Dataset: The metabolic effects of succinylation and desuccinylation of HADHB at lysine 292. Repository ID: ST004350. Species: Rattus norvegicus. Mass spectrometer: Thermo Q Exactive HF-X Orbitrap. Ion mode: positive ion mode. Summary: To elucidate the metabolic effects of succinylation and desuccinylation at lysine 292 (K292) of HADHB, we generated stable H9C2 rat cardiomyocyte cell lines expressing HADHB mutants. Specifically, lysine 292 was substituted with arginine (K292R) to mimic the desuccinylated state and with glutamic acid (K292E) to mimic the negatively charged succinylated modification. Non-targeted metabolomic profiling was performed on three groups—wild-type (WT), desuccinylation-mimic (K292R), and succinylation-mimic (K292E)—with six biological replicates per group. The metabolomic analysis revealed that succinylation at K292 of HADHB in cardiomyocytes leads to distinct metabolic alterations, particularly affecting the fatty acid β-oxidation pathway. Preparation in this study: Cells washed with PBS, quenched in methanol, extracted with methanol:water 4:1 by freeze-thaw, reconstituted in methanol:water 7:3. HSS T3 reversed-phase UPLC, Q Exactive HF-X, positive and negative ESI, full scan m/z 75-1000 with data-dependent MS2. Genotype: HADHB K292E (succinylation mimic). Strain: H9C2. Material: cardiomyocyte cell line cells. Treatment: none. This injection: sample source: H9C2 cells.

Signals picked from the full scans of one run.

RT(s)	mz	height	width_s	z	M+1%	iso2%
2	85.0765	1.8e6	5	-	-	-
3	80.0500	1.0e7	12	-	-	-
23	89.0239	4.8e6	18	-	-	-
23	215.9907	1.1e6	8	-	-	-
33	75.0640	6.6e6	26	-	-	-
33	89.0240	4.3e6	5	-	-	-
34	103.0506	8.5e5	3	-	-	-
35	123.0406	7.1e6	6	-	-	-
35	94.5465	3.3e6	5	-	-	-
35	132.0769	3.0e6	5	-	-	-
35	83.5364	1.9e6	7	-	-	-
35	124.0244	1.8e6	7	-	-	-
35	83.0381	1.4e6	5	-	-	-
35	125.0383	1.3e6	5	-	-	-
35	138.1071	9.9e5	5	-	-	-
35	185.0486	8.3e5	6	-	-	-
36	229.0992	8.0e6	5	3	31	-
36	142.0353	4.3e6	5	-	-	-
36	377.6757	4.2e6	5	-	-	-
36	458.7037	4.1e6	4	-	-	-
36	95.0444	3.7e6	5	-	-	-
36	184.0459	3.5e6	5	-	-	-
36	158.7845	3.4e6	6	-	-	-
36	343.1441	3.2e6	5	-	-	-
36	306.1373	3.2e6	4	3	42	-
36	100.0250	2.3e6	5	-	-	-
36	156.9780	1.9e6	4	-	-	-
36	158.1653	1.7e6	6	-	-	-
36	215.9943	1.6e6	9	-	-	-
36	225.0719	1.5e6	5	-	-	-
36	141.0508	1.3e6	5	-	-	-
36	251.1604	1.3e6	5	-	-	-
36	135.4339	8.4e5	3	-	-	-
36	196.9512	2.0e6	3	-	-	-
36	109.5972	1.7e6	4	-	-	-
36	180.6208	9.8e5	4	-	-	-
37	278.9537	8.1e6	3	-	-	-
37	360.9568	6.8e6	4	-	-	-
37	135.0026	5.2e6	5	-	-	-
37	205.4383	4.6e6	6	-	-	-
37	299.0094	4.6e6	4	-	-	-
37	140.0680	4.1e6	6	-	-	-
37	309.2039	2.1e6	13	-	-	-
37	325.1601	1.8e6	5	-	-	-
37	80.9479	1.6e6	7	-	-	-
38	217.0477	1.0e7	13	-	-	-
38	239.1612	8.1e6	8	-	-	-
38	348.9905	5.6e6	7	-	-	-
38	200.7656	4.6e6	4	-	-	-
38	156.0767	4.0e6	7	-	-	-
38	183.0624	3.5e6	8	-	-	-
38	111.0531	2.8e6	21	-	-	-
38	237.1459	2.6e6	7	-	-	-
38	251.1263	1.8e6	3	-	-	-
38	263.1465	1.6e6	5	-	-	-
38	269.2088	1.6e6	5	-	-	-
39	776.9852	1.0e7	3	-	-	-
39	858.9925	7.5e6	3	-	-	-
39	165.0132	5.2e6	4	-	-	-
39	313.2347	5.0e6	7	-	-	-
39	130.0862	4.5e6	7	-	-	-
39	519.0914	4.1e6	3	-	-	-
39	156.0422	3.1e6	3	-	-	-
39	128.7483	2.9e6	3	-	-	-
39	418.9893	2.8e6	3	-	-	-
39	195.0999	2.5e6	12	-	-	-
39	84.5587	2.4e6	3	-	-	-
39	736.9709	2.4e6	3	-	-	-
39	197.0781	2.3e6	7	-	-	-
39	228.1290	2.2e6	7	-	-	-
39	149.2490	2.2e6	3	-	-	-
39	181.0831	2.1e6	7	-	-	-
39	317.1158	1.2e6	5	-	-	-
39	254.9827	7.0e6	4	-	-	-
39	605.0016	6.2e6	3	-	-	-
39	75.4443	5.2e6	3	-	-	-
39	191.0763	5.0e6	4	-	-	-
39	500.9917	4.0e6	3	-	-	-
39	108.2484	3.9e6	3	-	-	-
39	84.5555	3.9e6	3	-	-	-
39	87.7484	3.5e6	4	-	-	-
39	93.6667	3.3e6	3	-	-	-
39	563.9989	3.1e6	3	-	-	-
39	336.9864	3.0e6	3	-	-	-
39	474.0068	2.8e6	3	-	-	-
39	87.7515	2.7e6	4	-	-	-
39	108.2530	2.5e6	3	-	-	-
39	582.9925	2.4e6	3	-	-	-
39	132.9872	2.2e6	4	-	-	-
39	204.9677	2.1e6	4	-	-	-
39	269.9834	1.9e6	3	-	-	-
39	155.0681	1.6e6	7	-	-	-
39	615.1355	1.5e6	7	-	-	-
39	441.2960	1.4e6	5	-	-	-
40	169.0951	3.5e6	7	-	-	-
40	151.0731	1.4e6	7	-	-	-
41	125.0210	8.4e6	12	-	-	-
42	326.9577	1.0e7	4	-	-	-
42	408.9579	5.9e6	4	-	-	-
42	164.0080	5.3e6	2	-	-	-
